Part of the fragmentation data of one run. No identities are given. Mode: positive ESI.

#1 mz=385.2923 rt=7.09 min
masses <- c(109.064, 124.882, 164.152, 180.176, 187.118, 206.925, 217.160, 218.050, 230.081, 265.137, 275.168, 287.124, 316.890, 321.113, 324.327, 327.175, 341.140, 366.327, 379.032, 381.162, 383.774, 385.287)
heights <- c(118, 63, 171, 116, 58, 113, 140, 116, 158, 45, 113, 145, 158, 182, 97, 95, 95, 108, 53, 61, 155, 1000)

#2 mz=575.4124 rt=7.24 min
masses <- c(146.983, 147.047, 147.984, 164.993, 236.928, 278.297, 284.896, 304.904, 352.186, 369.333, 371.181, 394.855, 434.881, 446.272, 461.048, 463.256, 515.311, 516.319, 516.368, 537.348, 573.248, 575.406)
heights <- c(185, 81, 71, 83, 69, 68, 75, 82, 86, 78, 72, 71, 85, 69, 92, 92, 109, 91, 83, 78, 68, 1000)

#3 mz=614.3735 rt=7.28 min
masses <- c(104.105, 160.123, 221.926, 275.945, 298.894, 307.243, 312.970, 333.189, 346.240, 389.876, 465.267, 484.216, 485.316, 487.319, 487.365, 488.324, 507.404, 509.315, 544.384, 545.392, 546.388, 547.401)
heights <- c(457, 161, 181, 132, 193, 178, 132, 135, 152, 147, 155, 184, 149, 1000, 132, 328, 135, 167, 144, 135, 632, 190)

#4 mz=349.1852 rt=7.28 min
masses <- c(107.966, 146.097, 153.112, 172.042, 184.070, 209.073, 263.141, 306.937, 310.167, 320.197, 323.145, 349.184)
heights <- c(59, 198, 109, 89, 168, 121, 121, 145, 53, 115, 198, 1000)

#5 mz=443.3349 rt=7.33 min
masses <- c(140.962, 153.044, 156.069, 175.081, 184.068, 203.037, 206.935, 220.941, 221.938, 290.687, 311.226, 311.307, 317.153, 331.122, 336.146, 351.190, 363.295, 381.948, 385.269, 387.248, 428.201, 443.336)
heights <- c(74, 78, 92, 99, 250, 92, 105, 160, 72, 97, 96, 84, 94, 84, 97, 97, 111, 62, 74, 74, 109, 1000)

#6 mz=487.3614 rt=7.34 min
masses <- c(126.098, 160.065, 200.961, 220.934, 224.904, 236.915, 290.877, 295.186, 296.306, 313.224, 315.115, 326.902, 333.887, 353.226, 373.182, 378.890, 381.194, 391.159, 446.361, 474.309, 485.338, 487.358)
heights <- c(150, 179, 201, 139, 204, 234, 128, 230, 230, 157, 252, 146, 142, 142, 197, 237, 139, 190, 201, 201, 157, 1000)

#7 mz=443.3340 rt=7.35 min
masses <- c(168.937, 178.061, 181.086, 181.118, 194.940, 219.074, 222.947, 226.959, 260.935, 326.906, 338.881, 349.160, 365.224, 369.263, 385.304, 393.883, 396.851, 399.174, 399.265, 441.208, 441.272, 443.333)
heights <- c(84, 116, 99, 93, 78, 107, 103, 99, 69, 65, 86, 101, 99, 110, 67, 69, 63, 76, 72, 91, 101, 1000)

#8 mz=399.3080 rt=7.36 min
masses <- c(107.970, 109.096, 113.102, 135.119, 171.005, 194.932, 215.089, 249.100, 268.189, 281.180, 283.260, 285.001, 287.116, 311.181, 311.293, 323.346, 350.840, 354.787, 355.196, 356.258, 397.240, 399.306)
heights <- c(139, 84, 127, 170, 125, 106, 144, 158, 115, 161, 67, 106, 146, 84, 91, 103, 60, 53, 115, 146, 96, 1000)

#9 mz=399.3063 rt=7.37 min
masses <- c(127.112, 159.029, 161.026, 164.944, 189.012, 194.934, 195.945, 206.966, 209.061, 254.929, 287.135, 288.124, 300.041, 313.160, 322.209, 344.247, 355.203, 357.036, 365.204, 380.250, 395.940, 399.312)
heights <- c(141, 159, 141, 137, 106, 291, 122, 184, 122, 128, 147, 156, 137, 97, 116, 131, 125, 106, 147, 116, 137, 1000)

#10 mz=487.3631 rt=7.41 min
masses <- c(158.967, 200.955, 220.928, 265.199, 281.133, 283.974, 290.996, 342.749, 345.234, 351.160, 355.369, 401.248, 401.284, 402.852, 408.983, 439.117, 443.230, 448.183, 487.357)
heights <- c(78, 141, 108, 91, 206, 180, 154, 59, 183, 147, 91, 111, 163, 88, 114, 105, 167, 134, 1000)

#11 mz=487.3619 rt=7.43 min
masses <- c(112.116, 113.003, 123.048, 128.954, 158.968, 200.953, 214.897, 236.958, 246.919, 290.168, 292.893, 308.934, 327.230, 352.149, 407.049, 409.164, 427.237, 428.246, 468.269, 472.239, 484.290, 487.359)
heights <- c(142, 210, 120, 127, 198, 247, 139, 145, 133, 219, 130, 182, 123, 120, 114, 151, 136, 120, 142, 154, 123, 1000)

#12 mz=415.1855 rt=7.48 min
masses <- c(121.064, 135.105, 150.128, 155.064, 161.131, 167.069, 236.003, 249.251, 282.908, 283.886, 301.152, 325.173, 343.158, 347.074, 347.194, 347.266, 349.224, 361.283, 375.253, 381.198, 397.355, 413.333)
heights <- c(127, 82, 131, 133, 84, 84, 113, 94, 92, 109, 104, 88, 104, 84, 1000, 129, 82, 72, 90, 92, 72, 88)

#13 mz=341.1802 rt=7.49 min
masses <- c(96.090, 105.001, 110.978, 119.017, 131.083, 157.102, 163.043, 165.024, 171.033, 183.034, 184.037, 185.052, 205.058, 223.065, 224.072, 232.075, 235.071, 247.069, 251.098, 280.097, 339.152, 341.179)
heights <- c(102, 221, 185, 166, 159, 112, 160, 219, 115, 226, 218, 143, 140, 196, 140, 112, 126, 129, 105, 132, 133, 1000)

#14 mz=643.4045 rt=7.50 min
masses <- c(325.222, 341.179, 342.181, 359.192, 477.270)
heights <- c(49, 1000, 330, 120, 30)

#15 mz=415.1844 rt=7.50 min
masses <- c(146.986, 150.120, 185.012, 189.015, 198.138, 207.098, 282.122, 287.908, 301.204, 302.092, 337.256, 338.112, 341.174, 347.196, 348.200, 351.198, 354.207, 363.678, 394.769, 413.192, 413.220, 413.282)
heights <- c(152, 98, 101, 140, 140, 103, 124, 88, 132, 137, 106, 114, 106, 1000, 158, 129, 140, 90, 150, 90, 150, 176)

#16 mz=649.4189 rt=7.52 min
masses <- c(184.071, 236.177, 236.915, 289.151, 311.163, 321.120, 341.181, 345.173, 346.181, 347.197, 348.200, 349.200, 357.894, 374.925, 409.176, 464.157, 467.369, 471.381, 473.386, 483.175, 499.189, 563.334)
heights <- c(53, 63, 56, 52, 52, 70, 83, 119, 51, 1000, 192, 52, 60, 66, 59, 49, 53, 65, 52, 52, 50, 51)

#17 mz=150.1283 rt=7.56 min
masses <- c(106.063, 120.081, 121.086, 134.097, 135.104, 136.107, 150.129)
heights <- c(39, 179, 63, 567, 1000, 99, 191)

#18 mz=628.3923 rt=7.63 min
masses <- c(104.106, 169.193, 200.957, 201.051, 218.921, 226.962, 273.133, 277.137, 285.926, 288.916, 323.185, 332.950, 353.914, 358.964, 396.296, 491.099, 501.329, 503.352, 521.297, 560.408, 560.454, 561.427)
heights <- c(249, 147, 112, 142, 112, 134, 201, 126, 134, 174, 131, 142, 126, 134, 152, 115, 1000, 225, 123, 460, 190, 208)

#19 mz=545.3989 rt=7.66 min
masses <- c(124.998, 135.010, 158.964, 164.010, 200.952, 220.961, 226.938, 262.919, 282.915, 304.918, 321.905, 337.889, 344.919, 347.178, 419.869, 425.228, 429.115, 451.983, 478.331, 487.270, 487.318, 545.402)
heights <- c(137, 137, 164, 125, 149, 137, 115, 115, 140, 115, 140, 152, 143, 137, 167, 125, 155, 140, 164, 122, 134, 1000)

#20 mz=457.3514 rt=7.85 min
masses <- c(185.095, 217.161, 223.066, 233.952, 235.132, 235.159, 262.028, 307.697, 343.206, 349.216, 350.236, 361.211, 390.155, 396.304, 397.267, 399.491, 399.834)
heights <- c(931, 880, 759, 724, 535, 673, 862, 966, 604, 759, 1000, 707, 483, 673, 966, 500, 328)

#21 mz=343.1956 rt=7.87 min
masses <- c(105.004, 107.087, 109.100, 111.985, 119.082, 121.100, 123.010, 123.039, 131.079, 141.052, 143.087, 143.976, 147.117, 153.027, 173.028, 193.053, 211.061, 263.097, 268.100, 289.185, 341.182, 343.195)
heights <- c(144, 177, 142, 219, 160, 188, 225, 133, 160, 138, 155, 138, 241, 164, 210, 217, 138, 219, 182, 144, 142, 1000)

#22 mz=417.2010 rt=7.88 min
masses <- c(113.058, 125.015, 150.127, 177.159, 231.045, 275.129, 328.216, 343.195, 346.180, 349.211, 349.283, 350.210, 351.210, 359.281, 361.203, 385.280, 396.744, 414.325, 415.249, 415.322)
heights <- c(174, 76, 199, 111, 88, 125, 137, 81, 74, 1000, 167, 236, 81, 81, 107, 127, 49, 107, 104, 93)

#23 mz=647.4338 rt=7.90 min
masses <- c(131.016, 177.165, 200.961, 229.071, 233.061, 246.850, 291.189, 327.213, 343.194, 344.198, 345.201, 348.298, 349.200, 350.161, 361.204, 361.271, 362.207, 362.271, 369.274, 450.266, 491.292, 515.446)
heights <- c(37, 33, 39, 35, 34, 36, 37, 126, 1000, 405, 57, 44, 37, 35, 307, 33, 97, 34, 37, 34, 35, 33)

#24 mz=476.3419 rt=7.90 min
masses <- c(108.092, 109.106, 121.102, 143.082, 151.149, 177.168, 181.105, 211.028, 221.153, 265.146, 269.226, 287.229, 289.202, 305.243, 312.695, 343.066, 343.193, 344.192, 345.198, 349.211, 361.201, 448.330)
heights <- c(72, 67, 69, 70, 75, 63, 124, 67, 65, 64, 88, 68, 63, 90, 68, 70, 1000, 222, 111, 107, 97, 69)

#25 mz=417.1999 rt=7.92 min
masses <- c(135.075, 150.123, 183.172, 230.048, 264.272, 281.213, 287.121, 303.085, 328.224, 329.165, 337.186, 348.985, 349.208, 350.220, 414.308, 415.212, 415.322)
heights <- c(150, 147, 111, 197, 106, 152, 103, 126, 76, 117, 141, 70, 1000, 496, 141, 76, 62)

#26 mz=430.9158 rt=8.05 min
masses <- c(135.114, 140.985, 158.964, 169.118, 226.954, 228.960, 231.872, 276.200, 305.164, 311.292, 317.135, 319.083, 341.302, 343.195, 360.182, 360.685, 368.070, 370.958, 425.810, 428.290, 429.257, 429.358)
heights <- c(161, 155, 1000, 214, 393, 117, 106, 197, 114, 111, 150, 106, 132, 97, 94, 132, 150, 126, 106, 164, 763, 123)

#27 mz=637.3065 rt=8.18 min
masses <- c(104.111, 109.102, 147.119, 155.094, 189.165, 226.951, 288.923, 295.109, 296.124, 351.223, 363.228, 363.928, 364.190, 365.218, 393.093, 518.859, 525.181, 526.196, 581.242, 582.242, 619.448, 637.308)
heights <- c(100, 75, 80, 86, 81, 244, 80, 91, 91, 151, 194, 86, 80, 83, 109, 77, 379, 155, 1000, 183, 84, 230)

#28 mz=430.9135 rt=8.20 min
masses <- c(123.116, 139.155, 158.966, 177.088, 180.064, 226.952, 285.229, 294.929, 298.993, 311.299, 341.306, 342.229, 352.231, 363.180, 363.228, 364.231, 364.797, 365.231, 374.320, 428.309, 429.226, 429.315)
heights <- c(145, 205, 360, 122, 188, 545, 117, 155, 122, 100, 97, 132, 105, 97, 1000, 413, 122, 132, 147, 105, 167, 292)

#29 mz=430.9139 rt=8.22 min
masses <- c(120.007, 158.965, 211.025, 226.953, 227.955, 231.084, 239.153, 262.931, 294.938, 295.237, 319.267, 345.170, 357.257, 363.225, 364.224, 369.863, 385.231, 428.307, 428.339, 429.287, 429.322, 429.382)
heights <- c(206, 518, 158, 646, 119, 167, 154, 203, 138, 138, 167, 187, 125, 1000, 145, 122, 158, 180, 145, 135, 145, 148)

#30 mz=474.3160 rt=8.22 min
masses <- c(135.047, 172.886, 178.101, 200.953, 226.938, 248.171, 250.176, 270.975, 302.219, 302.991, 336.915, 357.208, 363.177, 363.245, 407.273, 432.174, 457.316, 463.243, 471.374, 472.217, 472.365, 474.311)
heights <- c(152, 139, 177, 681, 184, 148, 264, 248, 152, 213, 155, 152, 174, 206, 142, 142, 155, 142, 158, 139, 200, 1000)

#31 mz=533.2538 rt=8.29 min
masses <- c(104.105, 126.032, 182.057, 233.144, 263.209, 318.245, 468.307, 473.301, 474.299, 487.256, 490.842, 491.288, 505.242, 506.620, 513.226, 514.404, 515.094, 515.246, 515.407, 516.245, 518.229, 533.253)
heights <- c(165, 151, 245, 151, 127, 151, 127, 283, 127, 134, 130, 118, 151, 116, 191, 727, 149, 688, 302, 361, 175, 1000)

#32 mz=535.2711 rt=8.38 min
masses <- c(129.984, 144.105, 158.959, 194.931, 200.952, 212.938, 249.178, 262.924, 288.921, 400.316, 459.763, 468.402, 471.236, 472.343, 473.310, 474.289, 488.865, 514.411, 515.244, 533.248, 533.331, 535.273)
heights <- c(208, 238, 192, 217, 183, 183, 246, 200, 183, 225, 183, 254, 246, 250, 379, 288, 350, 325, 413, 350, 262, 1000)

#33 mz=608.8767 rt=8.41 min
masses <- c(84.050, 113.100, 158.962, 184.076, 200.953, 226.948, 249.147, 265.967, 272.945, 304.827, 327.226, 328.236, 336.930, 336.938, 359.239, 387.283, 424.383, 455.230, 473.165, 563.333, 589.405, 606.448)
heights <- c(76, 78, 91, 101, 337, 82, 80, 105, 103, 95, 1000, 247, 99, 101, 93, 91, 103, 91, 101, 109, 88, 111)

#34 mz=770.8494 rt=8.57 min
masses <- c(158.959, 184.072, 184.108, 186.101, 226.950, 227.952, 294.939, 329.249, 362.929, 388.161, 430.926, 451.192, 465.319, 482.339, 483.209, 500.003, 699.997, 708.516, 767.517, 767.585, 768.443, 768.581)
heights <- c(124, 1000, 132, 134, 274, 116, 116, 100, 358, 121, 140, 121, 108, 153, 108, 121, 174, 116, 150, 184, 111, 153)

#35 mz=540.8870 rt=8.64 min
masses <- c(158.963, 200.953, 226.947, 242.945, 278.178, 301.142, 310.935, 315.238, 330.250, 331.191, 339.042, 339.068, 378.917, 379.925, 403.752, 415.724, 415.887, 522.042, 523.917, 529.220, 538.157, 538.471)
heights <- c(276, 1000, 127, 113, 127, 113, 110, 110, 189, 124, 180, 76, 76, 107, 194, 62, 65, 99, 82, 76, 101, 90)

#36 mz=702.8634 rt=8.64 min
masses <- c(122.951, 226.952, 227.949, 362.870, 362.928, 363.917, 367.262, 381.295, 385.219, 425.319, 430.929, 433.903, 477.344, 480.850, 490.927, 498.896, 520.184, 528.904, 533.385, 556.839, 636.336, 699.419)
heights <- c(143, 1000, 208, 134, 173, 163, 150, 130, 130, 137, 195, 205, 143, 150, 134, 134, 234, 169, 160, 143, 189, 143)

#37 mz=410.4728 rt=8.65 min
masses <- c(124.116, 148.996, 191.147, 208.944, 242.278, 253.156, 255.098, 266.114, 268.179, 270.305, 283.069, 298.179, 318.210, 343.214, 369.087, 405.902, 408.118, 408.847, 410.469)
heights <- c(107, 90, 144, 45, 107, 75, 127, 80, 144, 159, 109, 122, 65, 65, 90, 55, 99, 80, 1000)

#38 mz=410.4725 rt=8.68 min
masses <- c(128.961, 136.122, 142.172, 158.200, 186.225, 200.969, 242.281, 270.324, 315.072, 341.258, 342.244, 407.394, 407.993, 410.468)
heights <- c(79, 82, 56, 111, 68, 74, 87, 63, 53, 60, 66, 34, 45, 1000)

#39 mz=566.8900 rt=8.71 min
masses <- c(104.111, 158.963, 159.967, 200.949, 205.083, 208.104, 226.951, 227.962, 231.118, 235.147, 279.025, 279.161, 365.185, 379.241, 388.274, 414.349, 431.174, 526.146, 547.387, 549.582, 564.348, 565.384)
heights <- c(172, 493, 175, 136, 108, 166, 1000, 169, 116, 194, 114, 114, 172, 139, 136, 111, 158, 111, 114, 111, 150, 119)

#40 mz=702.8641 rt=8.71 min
masses <- c(90.978, 129.986, 158.969, 174.079, 226.951, 226.991, 227.952, 294.931, 362.919, 389.334, 395.171, 411.473, 419.929, 421.889, 425.880, 430.908, 445.330, 499.255, 514.466, 547.391, 571.458, 690.106)
heights <- c(147, 256, 420, 184, 1000, 171, 338, 287, 365, 195, 177, 184, 171, 147, 171, 201, 143, 171, 143, 229, 177, 154)

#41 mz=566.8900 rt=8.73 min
masses <- c(158.967, 185.073, 185.130, 210.038, 224.253, 226.952, 227.127, 227.956, 228.153, 243.876, 248.902, 289.920, 345.240, 359.145, 385.233, 396.165, 483.244, 499.411, 500.332, 507.323, 564.379, 564.429)
heights <- c(712, 116, 111, 127, 87, 1000, 108, 142, 90, 177, 150, 111, 113, 111, 98, 158, 103, 166, 100, 103, 111, 113)

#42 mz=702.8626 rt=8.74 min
masses <- c(158.962, 168.077, 218.915, 226.917, 226.951, 228.226, 232.093, 294.946, 295.945, 313.177, 346.984, 351.179, 362.925, 363.176, 411.167, 430.935, 505.321, 557.933, 659.310, 660.308, 680.297, 700.413)
heights <- c(195, 208, 156, 186, 1000, 130, 150, 280, 212, 143, 182, 137, 612, 192, 173, 166, 163, 153, 130, 143, 130, 153)

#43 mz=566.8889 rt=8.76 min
masses <- c(107.968, 137.097, 146.095, 158.965, 184.076, 226.952, 227.955, 279.161, 294.940, 344.062, 359.171, 364.962, 381.186, 408.902, 442.124, 465.263, 499.273, 507.328, 532.851, 536.279, 537.381, 565.371)
heights <- c(102, 139, 95, 388, 172, 1000, 162, 117, 259, 132, 82, 112, 97, 104, 87, 90, 107, 117, 107, 132, 99, 109)

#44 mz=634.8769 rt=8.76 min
masses <- c(104.108, 139.036, 158.964, 184.073, 192.942, 226.952, 227.943, 258.113, 282.269, 298.935, 364.931, 368.323, 430.274, 437.899, 565.366, 568.850, 598.883, 599.397, 614.486, 631.469, 632.479, 633.165)
heights <- c(264, 158, 656, 465, 131, 1000, 131, 106, 126, 146, 128, 113, 136, 121, 156, 108, 163, 106, 113, 121, 106, 141)

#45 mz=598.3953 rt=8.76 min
masses <- c(110.108, 135.012, 155.012, 158.962, 166.093, 200.949, 223.140, 226.949, 236.137, 258.916, 301.014, 465.345, 472.901, 498.878, 498.936, 532.360, 541.523, 553.167, 566.905, 580.188, 587.421, 598.397)
heights <- c(229, 177, 159, 177, 196, 170, 196, 557, 244, 148, 214, 184, 170, 210, 255, 170, 177, 192, 159, 177, 155, 1000)

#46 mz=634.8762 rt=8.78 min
masses <- c(104.110, 108.090, 158.961, 184.073, 226.953, 227.962, 228.960, 230.121, 262.925, 309.991, 362.918, 363.936, 395.920, 398.883, 429.119, 430.927, 548.268, 598.399, 598.886, 599.897, 632.584, 632.634)
heights <- c(228, 146, 263, 589, 1000, 117, 106, 141, 117, 127, 162, 135, 117, 130, 151, 119, 114, 180, 143, 119, 109, 125)

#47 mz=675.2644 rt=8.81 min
masses <- c(147.080, 158.967, 200.952, 226.951, 265.968, 269.863, 304.254, 304.897, 310.928, 317.135, 331.154, 336.925, 353.278, 362.919, 404.911, 407.140, 496.831, 514.886, 591.339, 613.381, 671.755, 675.266)
heights <- c(143, 161, 690, 371, 161, 118, 130, 118, 120, 115, 123, 547, 128, 128, 223, 130, 128, 146, 130, 133, 159, 1000)

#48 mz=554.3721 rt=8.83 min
masses <- c(142.937, 166.088, 174.958, 200.950, 226.953, 280.894, 282.902, 336.930, 352.898, 362.904, 404.921, 475.172, 477.248, 485.325, 493.320, 498.807, 518.842, 537.834, 551.358, 551.840, 552.450, 554.371)
heights <- c(96, 73, 62, 90, 353, 52, 96, 79, 71, 73, 73, 66, 77, 88, 66, 55, 88, 112, 82, 91, 55, 1000)

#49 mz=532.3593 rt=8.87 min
masses <- c(181.035, 190.924, 195.105, 226.955, 243.948, 256.977, 259.933, 294.940, 329.243, 363.792, 381.214, 388.201, 394.291, 399.258, 466.226, 473.301, 487.441, 498.905, 504.348, 514.409, 530.429, 532.359)
heights <- c(91, 73, 99, 71, 63, 71, 89, 65, 97, 75, 65, 65, 70, 80, 65, 84, 73, 68, 73, 81, 62, 1000)

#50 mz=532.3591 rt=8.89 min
masses <- c(104.111, 107.970, 134.999, 184.114, 188.108, 192.912, 200.944, 216.924, 226.955, 259.914, 261.067, 329.242, 330.913, 363.177, 397.228, 420.890, 465.238, 489.204, 514.404, 530.301, 530.385, 532.356)
heights <- c(92, 108, 86, 114, 133, 131, 176, 108, 200, 125, 110, 88, 106, 92, 90, 92, 98, 129, 112, 90, 155, 1000)

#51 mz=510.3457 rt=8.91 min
masses <- c(146.984, 158.957, 172.970, 190.034, 223.042, 239.960, 259.048, 306.918, 314.966, 331.169, 349.291, 374.151, 412.258, 425.417, 445.323, 447.893, 465.268, 467.362, 469.204, 479.280, 508.567, 510.346)
heights <- c(73, 77, 85, 89, 65, 91, 99, 83, 66, 68, 68, 108, 83, 65, 86, 86, 94, 73, 63, 85, 79, 1000)

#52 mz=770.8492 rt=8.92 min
masses <- c(111.088, 166.068, 184.075, 185.074, 226.951, 249.213, 262.922, 362.927, 395.235, 404.904, 420.877, 430.909, 443.259, 444.861, 472.914, 498.901, 631.174, 700.365, 701.368, 758.403, 768.480, 768.585)
heights <- c(120, 149, 622, 152, 1000, 125, 158, 448, 101, 109, 160, 495, 120, 144, 174, 109, 133, 136, 111, 106, 133, 179)

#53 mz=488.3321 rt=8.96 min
masses <- c(56.083, 107.966, 129.989, 200.950, 216.924, 217.108, 218.921, 263.135, 270.982, 276.948, 329.238, 352.979, 362.866, 371.162, 375.202, 391.336, 483.244, 485.351, 486.254, 486.329, 486.390, 488.332)
heights <- c(55, 70, 44, 63, 153, 70, 93, 82, 40, 49, 69, 65, 53, 40, 83, 59, 64, 55, 76, 55, 55, 1000)

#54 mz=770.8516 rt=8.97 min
masses <- c(125.002, 158.969, 175.959, 184.072, 186.090, 216.929, 226.951, 294.930, 336.923, 357.916, 360.319, 362.923, 381.299, 430.915, 498.909, 533.209, 643.210, 704.459, 766.993, 767.550, 768.567, 768.609)
heights <- c(111, 128, 111, 1000, 143, 100, 402, 181, 115, 111, 102, 111, 100, 145, 111, 96, 104, 98, 111, 130, 111, 100)

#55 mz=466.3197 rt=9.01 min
masses <- c(158.962, 175.049, 181.091, 183.172, 226.953, 262.922, 265.967, 283.058, 286.188, 304.907, 329.209, 329.239, 330.241, 347.288, 385.155, 398.236, 408.283, 423.326, 431.232, 458.173, 464.366, 466.317)
heights <- c(148, 174, 159, 119, 139, 90, 136, 159, 165, 110, 116, 409, 174, 93, 220, 162, 145, 119, 99, 130, 177, 1000)

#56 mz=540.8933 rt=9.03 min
masses <- c(107.966, 129.987, 134.996, 158.974, 174.952, 200.953, 203.003, 213.019, 226.949, 233.119, 245.077, 252.884, 283.116, 310.935, 336.923, 378.917, 452.525, 468.303, 487.304, 489.719, 497.266, 505.340)
heights <- c(139, 133, 148, 157, 124, 1000, 163, 121, 133, 172, 192, 148, 172, 183, 139, 160, 130, 121, 151, 172, 154, 127)

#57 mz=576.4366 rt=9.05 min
masses <- c(110.102, 155.010, 158.961, 181.196, 193.197, 198.043, 200.946, 336.927, 341.329, 348.358, 355.260, 369.068, 404.422, 404.480, 405.426, 422.436, 423.438, 503.418, 558.392, 558.425, 558.460, 559.430)
heights <- c(109, 189, 99, 84, 80, 90, 75, 80, 126, 96, 99, 120, 1000, 94, 273, 222, 75, 220, 109, 281, 78, 119)

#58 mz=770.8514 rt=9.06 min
masses <- c(98.100, 106.949, 158.964, 171.862, 184.075, 185.081, 186.080, 226.952, 227.205, 227.946, 228.954, 294.940, 301.899, 329.245, 354.900, 359.319, 362.929, 363.966, 430.918, 514.887, 621.378, 700.346)
heights <- c(125, 120, 383, 156, 788, 115, 145, 1000, 117, 191, 143, 112, 128, 125, 110, 125, 569, 158, 350, 133, 112, 117)

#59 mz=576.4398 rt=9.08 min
masses <- c(95.086, 123.112, 135.052, 149.135, 155.007, 158.964, 165.172, 198.051, 226.951, 261.266, 302.190, 304.918, 371.243, 404.426, 405.429, 422.296, 422.433, 423.433, 502.405, 504.411, 574.604, 576.439)
heights <- c(138, 144, 123, 129, 116, 215, 131, 120, 168, 129, 114, 140, 127, 1000, 467, 133, 510, 209, 241, 118, 114, 439)

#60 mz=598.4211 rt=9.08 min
masses <- c(104.107, 120.969, 129.991, 176.992, 197.973, 200.946, 226.951, 242.933, 259.917, 352.924, 364.894, 430.903, 437.784, 475.418, 537.370, 538.430, 539.437, 555.378, 556.379, 557.395, 596.605, 598.422)
heights <- c(127, 110, 102, 392, 131, 116, 193, 133, 116, 127, 183, 116, 118, 170, 208, 210, 118, 1000, 641, 266, 102, 237)

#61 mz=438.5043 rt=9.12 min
masses <- c(96.917, 121.100, 139.080, 173.080, 174.957, 186.220, 214.245, 242.282, 249.009, 270.316, 295.138, 311.149, 327.071, 344.339, 347.181, 351.817, 357.269, 371.164, 435.238, 435.899, 436.755, 438.503)
heights <- c(20, 25, 32, 28, 16, 30, 99, 49, 25, 22, 19, 31, 17, 23, 33, 19, 16, 34, 24, 22, 19, 1000)

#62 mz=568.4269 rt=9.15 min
masses <- c(119.084, 133.100, 158.963, 161.133, 175.146, 176.149, 185.130, 187.145, 197.134, 207.121, 209.135, 210.139, 226.953, 227.171, 227.957, 242.238, 247.141, 265.193, 295.203, 324.248, 476.359, 568.426)
heights <- c(317, 298, 378, 206, 335, 305, 305, 289, 409, 268, 265, 295, 1000, 200, 261, 206, 354, 194, 200, 203, 231, 335)

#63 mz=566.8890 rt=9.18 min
masses <- c(95.086, 107.084, 109.100, 120.092, 143.085, 144.091, 151.109, 158.963, 173.133, 184.892, 193.150, 226.953, 227.115, 227.956, 231.088, 241.155, 251.105, 394.298, 442.325, 463.286, 476.400, 502.378)
heights <- c(58, 68, 68, 55, 59, 52, 62, 306, 92, 56, 53, 1000, 52, 101, 57, 70, 85, 54, 53, 54, 76, 81)

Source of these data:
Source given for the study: Scleractinia
MS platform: maXis
Preparation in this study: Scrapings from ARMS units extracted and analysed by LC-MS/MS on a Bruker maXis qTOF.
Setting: coral reef with pH gradient, Papua New Guinea
Material: ARMS unit scrapings
Method: maXis qTOF LC-MS
Dataset: Papua New Guinea pH gradient ARMS
